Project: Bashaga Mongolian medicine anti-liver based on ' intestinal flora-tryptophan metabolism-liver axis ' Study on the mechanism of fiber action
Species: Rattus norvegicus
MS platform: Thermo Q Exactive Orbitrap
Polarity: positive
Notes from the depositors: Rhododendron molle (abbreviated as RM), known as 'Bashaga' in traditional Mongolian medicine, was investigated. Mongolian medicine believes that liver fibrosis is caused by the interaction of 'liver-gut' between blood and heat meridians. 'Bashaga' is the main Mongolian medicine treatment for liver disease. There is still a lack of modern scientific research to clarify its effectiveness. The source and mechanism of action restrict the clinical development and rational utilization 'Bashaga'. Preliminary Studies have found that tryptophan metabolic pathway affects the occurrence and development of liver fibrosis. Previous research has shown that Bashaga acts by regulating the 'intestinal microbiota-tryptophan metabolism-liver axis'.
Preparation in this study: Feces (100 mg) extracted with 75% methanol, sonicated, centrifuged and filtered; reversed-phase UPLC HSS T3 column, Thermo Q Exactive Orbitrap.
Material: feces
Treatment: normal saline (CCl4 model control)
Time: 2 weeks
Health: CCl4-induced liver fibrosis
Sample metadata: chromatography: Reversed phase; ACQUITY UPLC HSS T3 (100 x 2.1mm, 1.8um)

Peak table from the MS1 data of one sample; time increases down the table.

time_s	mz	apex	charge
544	429.2828	5.9e5	-
544	359.2018	3.7e5	-
544	325.2374	3.0e5	-
546	263.2371	1.9e6	-
546	697.5222	1.6e6	1
546	277.2164	1.4e6	-
546	421.7945	8.3e5	-
546	432.7690	4.6e5	-
546	402.2902	4.5e5	-
546	329.2688	2.9e5	-
548	385.2563	1.1e6	-
548	396.2045	9.8e5	-
548	245.2264	9.6e5	-
548	439.3575	8.0e5	1
548	255.0840	4.4e5	-
548	497.3245	4.3e5	-
548	200.2501	3.1e5	-
548	717.3956	3.0e5	-
548	130.1542	3.0e5	-
548	311.2582	2.8e5	-
548	473.3263	1.6e5	-
550	135.1170	1.8e6	-
550	159.1171	1.6e6	-
550	243.1745	1.6e6	-
550	118.0655	1.6e6	-
550	109.1017	1.6e6	-
550	275.2372	1.6e6	-
550	257.1901	1.6e6	-
550	271.2058	1.6e6	-
550	121.1015	1.5e6	-
550	467.3138	1.5e6	-
550	259.2057	1.4e6	-
550	781.5285	1.4e6	-
550	205.1953	1.4e6	-
550	307.2269	1.4e6	-
550	318.6950	1.3e6	2
550	497.3604	1.3e6	1
550	313.2526	1.3e6	-
550	257.2265	1.3e6	-
550	235.2060	1.2e6	-
550	173.1328	1.2e6	-
550	227.1795	1.1e6	-
550	273.2213	1.0e6	-
550	231.2109	9.8e5	-
550	243.2109	9.6e5	-
550	123.1171	8.0e5	-
550	693.4921	7.6e5	-
550	395.3681	7.4e5	-
550	551.3903	7.0e5	-
550	255.2108	7.0e5	-
550	531.3664	6.8e5	-
550	105.0704	6.8e5	-
550	287.2370	6.7e5	-
550	689.4038	6.7e5	-
550	629.4750	6.5e5	-
550	283.2422	6.3e5	-
550	318.1965	6.2e5	-
550	629.4386	6.0e5	-
550	659.4486	5.8e5	-
550	311.2731	5.7e5	-
550	403.7480	5.3e5	-
550	691.4753	5.1e5	-
550	165.1276	4.9e5	-
550	323.2219	4.9e5	-
550	165.1640	4.8e5	-
550	459.3460	4.8e5	-
550	417.3371	4.5e5	-
550	529.3348	4.3e5	-
550	137.1326	4.3e5	-
550	495.3451	3.9e5	-
550	427.3207	3.8e5	-
550	543.3671	3.7e5	-
550	151.1120	3.6e5	-
550	282.2794	2.4e5	-
552	187.1484	1.8e6	-
552	501.3399	1.7e6	-
552	119.0859	1.6e6	-
552	234.1983	1.5e6	-
552	145.1014	1.3e6	-
552	261.2215	1.2e6	-
552	393.3522	1.2e6	-
552	285.2214	1.2e6	-
552	231.1746	1.1e6	-
552	737.5007	1.1e6	-
552	459.3833	1.1e6	-
552	602.3353	9.9e5	-
552	110.3418	9.7e5	-
552	329.2841	9.5e5	-
552	241.1952	8.2e5	-
552	131.0858	8.1e5	-
552	111.0809	7.5e5	-
552	341.2842	7.2e5	-
552	319.6951	6.5e5	-
552	381.3156	6.5e5	-
552	269.2265	6.3e5	-
552	715.5199	5.5e5	-
552	139.1119	5.5e5	-
552	174.9570	5.0e5	-
552	215.9835	4.2e5	-
552	369.3155	3.7e5	-
552	163.1119	3.7e5	-
552	157.9886	1.5e5	-
552	213.9830	1.1e5	-
554	430.1493	1.5e6	-
554	336.2746	1.4e6	-
554	661.4645	1.4e6	1
554	501.3560	1.1e6	1
554	341.2301	1.0e6	-
554	432.2673	7.7e5	-
554	747.4422	4.3e5	-
554	805.4842	3.3e5	-
554	863.5260	3.2e5	-
554	447.3472	2.9e5	-
554	453.2618	2.8e5	-
554	130.1641	2.7e5	-
554	461.3628	2.5e5	-
554	572.3649	2.5e5	-
554	381.3517	2.5e5	-
554	358.2952	2.3e5	-
554	445.3675	2.2e5	-
554	483.3451	2.2e5	-
554	561.3780	1.8e5	-
554	547.2724	1.1e5	-
556	340.2848	1.1e6	-
556	550.3874	1.0e6	-
556	403.2837	4.4e5	-
558	280.2637	1.3e6	1
558	649.4494	1.1e6	-
558	429.3367	1.0e6	1
558	702.4992	8.1e5	-
558	406.3319	7.2e5	-
558	481.3291	3.1e5	-
558	111.0167	1.6e5	-
558	111.0396	1.6e5	-
561	237.2214	1.9e6	1
561	481.3656	1.5e6	-
561	287.2582	1.4e6	-
561	219.2110	9.5e5	-
561	605.4234	9.0e5	-
561	388.2228	8.6e5	2
561	775.4378	4.5e5	-
561	583.4418	4.1e5	-
561	391.2848	2.9e5	-
561	345.7061	1.3e5	-
561	422.2751	1.2e5	-
563	423.2896	1.0e6	-
563	658.4735	8.0e5	1
563	561.3976	6.5e5	-
563	269.2841	5.5e5	-
563	413.3414	5.2e5	-
563	397.3105	4.2e5	-
563	539.4155	3.0e5	-
563	108.0233	1.4e5	-
563	485.8579	1.2e5	-
565	353.2666	1.6e6	-
565	336.3260	3.7e5	-
565	179.9857	1.5e5	-
567	391.3210	1.0e6	1
567	517.3716	7.0e5	-
569	614.4473	1.4e6	1
569	591.3659	1.2e6	-
569	569.3842	1.2e6	-
569	473.3454	1.2e6	-
569	347.2195	1.1e6	-
569	451.3633	5.9e5	-
569	407.3368	5.7e5	-
569	442.3016	5.1e5	-
569	307.2267	5.0e5	-
569	417.3366	4.0e5	-
569	130.1541	3.7e5	-
569	426.3449	3.6e5	-
569	368.4254	3.0e5	-
569	529.3412	2.0e5	-
569	360.2277	1.6e5	-
569	158.1906	1.4e5	-
569	275.2007	1.3e5	-
569	489.2310	1.3e5	-
569	200.0129	1.2e5	-
569	393.2986	1.2e5	-
571	319.2845	1.5e6	-
571	437.3630	1.4e6	1
571	429.3191	1.2e6	-
571	441.2981	1.0e6	-
571	363.3108	9.3e5	-
571	380.3374	7.8e5	-
571	419.3522	5.1e5	-
571	415.3210	4.7e5	-
571	401.3419	4.3e5	-
571	435.3471	3.3e5	-
571	605.3145	1.3e5	-
573	225.6189	1.8e6	-
573	341.2665	1.3e6	-
573	495.3087	1.1e6	-
573	382.2442	1.1e6	-
573	385.2929	9.5e5	-
573	303.2321	8.4e5	-
573	455.3146	7.9e5	-
573	281.2478	7.8e5	-
573	188.0007	7.5e5	-
573	246.1321	6.9e5	-
573	461.2880	5.7e5	2
573	437.3033	5.0e5	-
573	297.2408	5.0e5	-
573	165.1640	4.8e5	-
573	397.3431	3.8e5	-
573	413.3053	3.5e5	-
573	112.5168	1.6e5	-
573	587.3854	1.6e5	-
573	528.3179	1.5e5	-
575	379.3208	1.9e6	-
575	379.2846	1.6e6	-
575	371.2948	1.0e6	-
575	463.2824	7.4e5	-
575	335.2581	3.2e5	-
575	425.3789	2.9e5	-
575	188.9788	1.2e5	-
577	149.1327	1.8e6	-
577	175.1484	1.6e6	-
577	269.1902	1.3e6	-
577	187.1483	1.3e6	-
577	525.3398	1.2e6	-
577	693.4934	1.0e6	1
577	193.1590	9.9e5	-
577	161.1326	9.5e5	-
577	459.3454	9.3e5	-
577	227.1795	9.3e5	-
577	145.1014	9.0e5	-
577	283.2058	8.9e5	-
577	255.2107	7.3e5	-
577	439.3201	6.2e5	-
577	109.1017	6.0e5	-
577	499.3414	5.0e5	-
577	531.3498	4.9e5	-
577	139.1119	4.0e5	-
577	395.2948	3.7e5	-
577	191.1795	3.6e5	-
577	499.3762	2.7e5	-
577	425.3055	2.3e5	-
577	645.4704	1.9e5	-
579	195.1746	1.9e6	-
579	189.1640	1.8e6	-
579	231.1745	1.7e6	-
579	215.1796	1.7e6	-
579	177.1640	1.6e6	-
579	425.3418	1.4e6	-
579	205.1589	1.4e6	-
579	417.2438	1.3e6	2
579	233.1901	1.2e6	-
579	259.2057	1.2e6	-
579	327.2684	1.1e6	-
579	217.1954	1.0e6	-
579	299.2371	1.0e6	-
579	173.1327	9.6e5	-
579	147.1170	9.5e5	-
579	135.1171	9.5e5	-
579	271.2057	9.2e5	-
579	133.1014	9.0e5	-
579	247.2057	8.6e5	-
579	257.1901	8.5e5	-
579	163.1483	8.2e5	-
579	159.1170	8.0e5	-
579	119.0859	7.1e5	-
579	213.1638	7.1e5	-
579	512.5041	7.0e5	1
579	631.4549	6.5e5	-
579	285.2213	6.5e5	-
579	661.4646	6.4e5	1
579	221.1901	5.9e5	-
579	295.2422	5.9e5	-
579	501.3562	5.8e5	-
579	131.0857	5.4e5	-
579	121.1016	4.9e5	-
579	659.4506	4.2e5	-
579	123.1171	4.1e5	-
579	141.9588	3.8e5	-
579	151.1119	3.8e5	-
579	629.4758	3.3e5	-
579	107.0860	3.3e5	-
579	629.4389	3.2e5	-
579	691.4754	3.0e5	-
579	165.1278	2.5e5	-
579	177.1276	2.2e5	-
579	445.2775	2.1e5	-
579	341.2300	1.2e5	-
582	506.3933	1.8e6	-
582	357.2790	1.3e6	-
582	485.3244	1.1e6	-
582	487.3245	9.1e5	-
582	407.3316	6.1e5	-
582	389.3053	6.0e5	-
582	495.3453	4.9e5	-
582	441.3353	4.6e5	-
582	833.4793	3.7e5	1
582	517.3508	2.8e5	-
582	369.3518	2.6e5	-
582	445.3679	2.4e5	-
582	519.2782	1.5e5	-
584	423.2898	8.6e5	-
584	267.2684	7.1e5	-
584	112.5201	6.9e5	-
584	326.2694	5.4e5	-
584	201.2353	3.5e5	-
584	256.2636	3.4e5	-
584	471.3456	2.4e5	-
584	555.2928	2.3e5	-
584	892.5831	1.7e5	-
584	253.2165	1.6e5	-
584	406.3303	1.5e5	-
586	385.3467	1.8e6	1
586	427.3034	1.5e6	-
586	443.2983	1.3e6	-
586	374.3029	5.9e5	-
586	179.1433	5.9e5	-
586	352.3210	5.5e5	-
586	387.3110	3.9e5	-
586	167.1432	2.3e5	-
588	399.3260	7.4e5	-
588	165.0913	4.2e5	-
590	399.2719	1.6e6	-
590	291.2321	1.2e6	-
590	367.2821	6.4e5	-
590	423.3263	5.0e5	-
590	870.5704	2.4e5	2
592	455.3505	1.4e6	1
592	415.3574	1.2e6	-
592	504.3777	6.9e5	-
592	804.5314	3.8e5	2
592	363.3106	1.8e5	-
592	658.4741	1.6e5	-
592	600.4319	1.6e5	-
592	385.2563	1.3e5	-
594	429.3732	1.7e6	1
594	443.3152	1.3e6	-
594	497.3607	1.1e6	1
594	314.3055	1.1e6	-
594	464.2902	1.0e6	-
594	442.3080	9.2e5	-
594	191.1068	5.7e5	-
594	411.3260	4.7e5	-
594	342.3008	4.0e5	-
594	205.1227	3.5e5	-
594	826.5451	3.2e5	2
594	324.2900	3.1e5	-
594	849.0588	2.7e5	-
594	738.4916	2.6e5	-
594	151.0755	2.4e5	-
594	211.1695	2.4e5	-
594	716.4420	1.9e5	-
594	389.2485	1.9e5	-
594	477.3580	1.8e5	-
594	304.3004	1.6e5	-
594	427.3206	1.4e5	-
594	187.1268	1.3e5	-
596	446.2646	1.5e6	2
596	355.2457	1.4e6	-
596	350.2903	1.4e6	1
596	294.2794	1.1e6	1
596	284.9110	8.3e5	-
596	453.3345	8.1e5	1
596	333.2636	6.9e5	-
596	132.0354	5.7e5	-
596	130.1541	5.2e5	-
596	490.3093	4.2e5	2
596	177.1640	3.8e5	-
596	782.5188	3.3e5	2
596	286.9065	3.3e5	-
596	784.9953	3.0e5	2
596	316.1833	2.3e5	-
596	141.5286	2.2e5	-
596	807.0094	2.1e5	2
596	829.5231	2.0e5	-
596	913.5023	1.8e5	-
596	504.3066	1.8e5	-
596	471.2991	1.5e5	-
596	863.5270	1.5e5	-
596	760.5793	1.5e5	-
596	336.2746	1.0e5	-
598	451.3185	8.9e5	-
598	891.5207	4.6e5	1
598	380.3160	4.1e5	-
598	760.5043	3.2e5	2
598	200.2528	2.5e5	-
598	111.0164	1.8e5	-
598	325.9375	1.7e5	-
598	612.3228	1.5e5	-
598	217.9796	1.1e5	-
600	425.3420	1.2e6	-
600	429.3366	7.0e5	1
600	443.3521	7.0e5	-
600	407.3309	5.3e5	-
600	431.3525	5.0e5	-
600	162.1126	2.5e5	-
600	359.2023	1.5e5	-
600	330.3002	1.5e5	-
600	421.7944	1.5e5	-
600	422.2750	1.5e5	-
603	397.3469	4.3e5	-
603	470.3356	3.7e5	-
603	195.9938	3.4e5	-
603	283.2634	2.7e5	-
